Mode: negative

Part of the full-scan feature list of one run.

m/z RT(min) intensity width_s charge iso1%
1389.623 33.40 2.3e4 13 1 68
917.239 33.44 2.3e4 13 1 46
1154.563 33.48 6.4e4 13 1 59
607.205 33.70 1.6e4 15 1 34
740.314 33.74 2.0e4 17 2 69
949.467 33.78 3.9e5 12 1 48
1017.459 33.78 4.9e4 12 1 52
474.736 33.78 1.6e4 12 2 47
385.151 33.86 1.7e4 17 1 19
718.317 34.12 1.8e4 12 - -
779.316 34.12 1.5e4 15 1 41
1387.597 34.23 2.5e4 9 1 69
1391.629 34.35 4.0e4 15 1 64
733.322 34.35 2.9e4 17 2 68
1090.546 34.68 2.1e4 12 1 65
1343.600 34.76 2.6e4 16 1 67
719.323 34.76 2.0e4 16 2 76
1389.610 34.79 2.6e5 11 1 69
717.308 34.79 7.5e4 13 2 81
1457.609 34.79 6.1e4 11 1 74
1211.570 34.87 2.3e4 13 1 59
875.329 34.94 3.8e4 1555 1 38
1345.618 34.94 2.5e4 28 1 73
1213.585 34.94 2.0e4 19 1 58
718.817 35.10 1.9e4 33 - -
661.309 35.23 1.6e4 13 1 34
1035.470 35.71 2.5e4 13 1 51
348.103 35.71 2.5e4 1571 - -
1134.536 36.27 5.4e4 14 1 57
1106.541 36.31 2.2e4 14 1 55
732.315 36.42 3.1e4 13 2 74
1166.565 36.69 2.1e4 23 1 54
218.962 36.86 2.7e4 373 - -
220.959 36.86 1.8e4 1492 - -
1127.556 36.89 8.5e4 11 1 59
1081.547 36.89 1.8e4 13 1 53
1240.604 36.95 2.0e4 12 1 68
1076.529 36.98 2.7e6 10 1 54
1144.521 36.98 5.4e5 10 1 57
1250.500 36.98 1.3e5 10 1 66
538.267 36.98 1.2e5 10 2 50
1066.503 36.98 9.5e4 10 1 55
1030.527 36.98 6.7e4 13 1 57
1212.509 36.98 5.5e4 10 1 55
358.849 36.98 5.4e4 10 3 47
1206.494 36.98 5.0e4 8 1 61
1134.493 36.98 3.2e4 8 1 50
1176.460 36.98 3.1e4 10 1 56
1146.695 36.98 3.1e4 135 1 44
1112.453 36.98 2.8e4 10 1 47
1138.456 36.98 2.6e4 8 1 50
1120.560 36.98 2.4e4 10 1 65
1110.455 36.98 2.3e4 10 1 45
572.264 36.98 2.2e4 10 2 46
1184.453 36.98 1.7e4 10 1 57
1160.495 36.98 1.6e4 10 1 65
1318.487 37.01 2.1e4 10 1 55
660.400 37.01 1.6e4 1035 - -
1204.542 37.13 6.0e5 12 1 58
1310.520 37.13 1.2e5 12 1 71
1172.474 37.13 3.7e4 11 1 50
659.396 37.13 3.6e4 1038 - -
1180.580 37.13 3.5e4 11 1 55
1194.514 37.13 3.2e4 11 1 70
1170.476 37.13 3.2e4 12 1 60
1198.475 37.13 2.9e4 11 1 61
1136.549 37.16 2.5e6 12 1 60
568.278 37.16 1.2e5 12 2 60
1126.523 37.16 9.8e4 12 1 55
1090.547 37.16 8.5e4 12 1 50
1266.513 37.16 6.2e4 11 1 63
1272.529 37.16 5.9e4 11 1 57
378.857 37.16 4.7e4 12 3 55
1236.481 37.16 3.0e4 11 1 58
602.276 37.16 2.3e4 11 2 55
1220.517 37.16 2.1e4 11 1 67
1235.475 37.16 1.8e4 9 - -
1188.519 37.16 1.6e4 11 1 72
1108.555 37.39 1.0e6 10 1 56
1176.547 37.39 2.1e5 12 1 58
1282.526 37.39 4.5e4 12 1 64
554.280 37.39 4.4e4 12 2 57
1098.528 37.39 3.5e4 12 1 53
1244.536 37.39 2.1e4 10 1 60
369.525 37.39 2.1e4 10 3 50
1238.521 37.39 1.7e4 12 1 71
1062.552 37.42 1.9e4 12 1 61
1329.640 37.79 2.1e4 8 1 64
1214.525 37.81 8.2e4 8 1 52
1136.509 37.81 5.7e4 6 - -
1320.506 37.81 2.7e4 8 1 71
1146.537 37.84 1.0e6 25 1 61
1252.516 37.84 4.6e5 23 - -
1069.521 37.84 2.2e5 23 - -
1071.518 37.84 7.2e4 23 - -
1140.470 37.84 6.3e4 25 1 52
1113.472 37.84 4.8e4 23 - -
573.272 37.84 3.8e4 26 2 59
1162.510 37.84 3.0e4 8 1 43
1210.513 37.84 2.7e4 6 - -
1131.516 37.84 2.1e4 25 - -
1138.510 37.84 1.9e4 4 1 46
382.186 37.84 1.8e4 6 3 64
1257.518 37.86 4.2e4 23 - -
540.781 37.86 3.6e4 22 - -
1078.413 37.86 3.5e4 20 - -
269.891 37.86 1.8e4 20 - -
1121.564 37.86 1.6e4 18 - -
1032.542 37.88 5.4e5 17 - -
1035.549 37.88 3.5e4 17 - -
1078.873 37.88 1.6e4 17 - -
1078.544 37.90 1.5e7 20 1 55
539.275 37.90 7.2e5 20 2 52
359.521 37.90 3.5e5 22 3 50
269.641 37.90 3.9e4 22 - -
1077.545 37.90 2.7e4 19 - -
1078.325 37.90 2.2e4 20 2 68
1078.271 37.90 1.8e4 20 - -
1033.545 37.95 3.0e5 17 1 36
1079.482 37.95 1.5e5 20 - -
1078.242 37.95 1.9e4 12 2 134
1078.019 37.95 1.6e4 15 3 193
1080.551 37.97 3.0e6 22 1 27
1122.575 37.97 8.8e4 25 1 57
360.524 37.97 1.7e4 17 - -
1078.845 37.97 1.6e4 19 2 88
540.278 37.99 1.3e5 22 - -
360.190 37.99 5.9e4 20 - -
1095.538 37.99 4.7e4 23 1 59
1078.761 37.99 2.1e4 20 - -
1078.299 37.99 2.1e4 22 3 278
1190.465 37.99 1.5e4 18 - -
1178.474 38.01 5.8e4 26 - -
1177.467 38.01 3.1e4 25 - -
1108.561 38.01 1.8e4 14 - -
516.274 38.01 1.7e4 16 - -
493.230 38.04 4.5e4 9 - -
1120.561 38.04 2.7e4 23 - -
1254.515 38.06 3.7e5 23 1 61
1068.518 38.06 3.4e5 23 - -
1253.520 38.06 2.8e5 23 - -
1148.544 38.06 2.1e5 25 1 28
1070.518 38.06 1.7e5 23 - -
1114.469 38.06 8.5e4 25 1 64
1078.704 38.06 3.7e4 19 1 53
1079.687 38.06 3.0e4 12 - -
1137.512 38.06 2.8e4 20 - -
1072.523 38.06 2.6e4 16 1 46
1146.463 38.06 2.4e4 16 - -
1078.789 38.06 1.9e4 19 - -
1078.986 38.06 1.8e4 7 - -
1130.516 38.08 3.9e4 25 - -
1186.468 38.08 3.5e4 16 1 57
1382.656 38.08 3.0e4 16 - -
1208.509 38.10 1.0e5 26 1 60
1112.470 38.10 7.0e4 25 - -
1381.657 38.10 3.9e4 22 1 68
1179.479 38.10 3.5e4 26 1 67
1100.532 38.10 2.3e4 15 1 57
1276.496 38.10 2.2e4 12 - -
626.264 38.10 1.6e4 23 - -
1320.505 38.13 2.5e4 12 - -
1214.525 38.15 8.0e4 15 1 60
1136.510 38.15 4.9e4 15 - -
1322.503 38.15 2.7e4 12 1 37
1138.509 38.17 1.8e4 16 - -
1145.691 38.20 3.7e4 1117 - -
1146.695 38.32 2.6e4 303 - -
220.959 38.32 1.6e4 305 - -
1076.531 38.39 2.9e4 12 1 59
825.248 38.43 6.0e4 14 1 38
1048.537 38.78 1.1e5 13 1 55
1116.527 38.78 1.9e4 13 1 56
863.359 38.87 5.6e4 14 1 43
967.517 40.24 3.3e4 12 1 50
348.103 40.29 2.6e4 299 - -
1092.564 40.49 4.3e4 14 1 56
218.962 40.53 2.2e4 156 - -
967.517 40.62 6.5e4 14 1 49
499.256 40.62 1.8e4 22 1 26
529.266 41.94 6.4e4 17 1 27
485.240 42.26 2.9e4 17 1 29
1094.542 42.73 1.5e4 13 1 51
218.962 42.86 2.3e4 58 - -
675.322 43.08 2.0e4 12 1 40
875.329 43.12 3.9e4 2025 - -
539.249 43.12 2.1e4 12 1 32
1454.609 43.24 1.9e4 11 3 189
1470.609 43.24 1.8e4 12 - -
1470.273 43.24 1.7e4 7 - -
1470.939 43.27 1.6e4 10 - -
876.332 43.33 1.5e4 1121 - -
573.291 43.42 1.6e4 13 1 33
539.250 44.56 2.8e4 14 1 28
615.267 44.99 9.6e4 15 1 30
571.241 45.33 1.9e4 17 1 30
659.294 46.30 2.1e4 14 1 34
569.225 46.35 1.5e4 14 1 29
348.103 48.44 2.6e4 809 - -
659.396 52.54 3.8e4 2166 - -
330.980 54.78 2.1e4 20 1 6
251.035 56.78 1.7e4 22 - -
617.179 56.78 1.5e4 22 - -
535.139 56.81 2.1e6 14 1 37
313.072 56.81 1.5e5 19 1 16
267.570 56.81 1.1e5 14 - -
803.213 56.81 1.0e5 13 1 56
487.035 56.81 1.0e5 19 1 24
649.132 56.81 9.7e4 16 1 37
755.109 56.81 7.0e4 14 1 38
381.059 56.81 5.9e4 27 1 17
571.116 56.81 4.2e4 13 1 43
581.145 56.81 3.9e4 13 1 46
303.043 56.81 2.4e4 16 - -
134.035 56.81 2.2e4 19 - -
597.061 56.81 2.0e4 14 1 37
267.066 56.83 3.2e6 19 1 17
252.043 56.83 3.0e5 20 1 15
133.533 56.83 1.7e5 17 - -
335.053 56.83 1.1e5 17 1 19
178.381 56.83 4.4e4 14 3 38
603.127 56.83 3.1e4 13 1 33
223.040 56.83 3.1e4 22 - -
884.249 56.83 2.6e4 17 1 61
616.176 56.85 5.0e4 20 - -
1145.694 57.53 3.1e4 810 1 71
218.962 58.16 1.8e4 18 - -
380.977 60.16 3.7e4 19 1 8
444.974 60.16 2.1e4 19 1 8
721.367 61.61 1.8e4 14 1 36
474.263 63.60 7.9e4 13 1 22
430.974 63.87 5.9e4 15 1 8
494.971 63.87 2.8e4 15 1 9
595.291 64.46 2.5e4 15 1 29
474.264 64.50 1.8e4 12 1 24
520.270 65.75 1.8e4 14 - -
480.971 66.84 7.4e4 14 1 10
544.968 66.84 4.8e4 14 1 12
476.279 66.91 3.0e5 14 1 24
544.267 66.91 4.8e4 14 1 23
279.233 66.91 2.6e4 14 1 19
265.148 67.40 2.5e4 16 1 12
562.317 67.90 8.8e4 23 1 28
476.280 67.94 7.8e4 15 1 24
375.295 68.98 3.0e4 587 - -
530.968 69.34 8.9e4 16 1 10
594.966 69.34 6.3e4 16 1 11
802.564 70.09 1.5e4 608 - -
453.272 70.81 4.1e4 747 - -
580.965 71.58 8.1e4 16 1 12
644.962 71.58 4.7e4 16 1 13
452.280 71.58 2.3e4 18 - -
407.266 72.60 3.3e4 489 - -
709.369 72.63 1.7e4 13 1 33
449.314 72.97 1.6e4 535 - -
293.180 73.09 1.9e4 11 1 16
630.963 73.46 5.5e4 19 1 12
694.960 73.46 3.5e4 19 1 14
680.960 75.07 3.6e4 27 1 13
744.957 75.07 2.3e4 25 1 13
485.284 75.18 3.2e4 13 1 31
564.332 75.68 3.2e4 69 1 23
751.379 75.68 2.7e4 12 1 36
220.959 75.96 2.8e4 245 - -
473.283 76.49 1.3e5 11 1 30
730.957 76.61 2.0e4 40 - -
629.499 76.67 2.7e4 14 1 46
299.202 76.67 2.1e4 14 1 22
701.256 78.74 2.5e4 261 - -
758.322 78.82 1.8e4 203 - -
703.253 78.96 1.9e4 261 1 47
463.275 79.50 6.6e4 500 - -
597.316 79.50 1.8e4 322 - -
759.316 79.55 2.8e4 207 1 49
519.337 79.61 7.4e4 279 - -
218.962 79.72 7.4e4 189 - -
757.319 79.86 3.7e4 209 - -
687.581 79.86 3.2e4 191 - -
520.340 79.86 2.0e4 216 - -
651.342 79.86 1.7e4 214 - -
220.959 79.89 4.7e4 240 - -
575.144 80.09 1.5e5 10 1 29
721.075 80.09 1.0e5 5 1 30
336.859 80.09 8.8e4 7 - -
621.150 80.09 6.4e4 5 1 29
190.929 80.09 3.1e4 12 - -
867.006 80.09 2.1e4 5 - -
719.080 80.09 1.8e4 7 1 62
573.149 80.09 1.7e4 7 1 22
531.155 80.12 6.2e4 12 1 19
749.111 80.15 1.5e4 21 1 38
475.165 80.19 2.2e4 17 1 20
609.150 80.22 2.1e4 29 - -
714.822 80.46 2.0e4 12 1 28
1041.644 80.46 1.9e4 42 - -
502.852 81.13 2.8e4 72 1 16
500.855 81.20 1.5e4 72 1 17
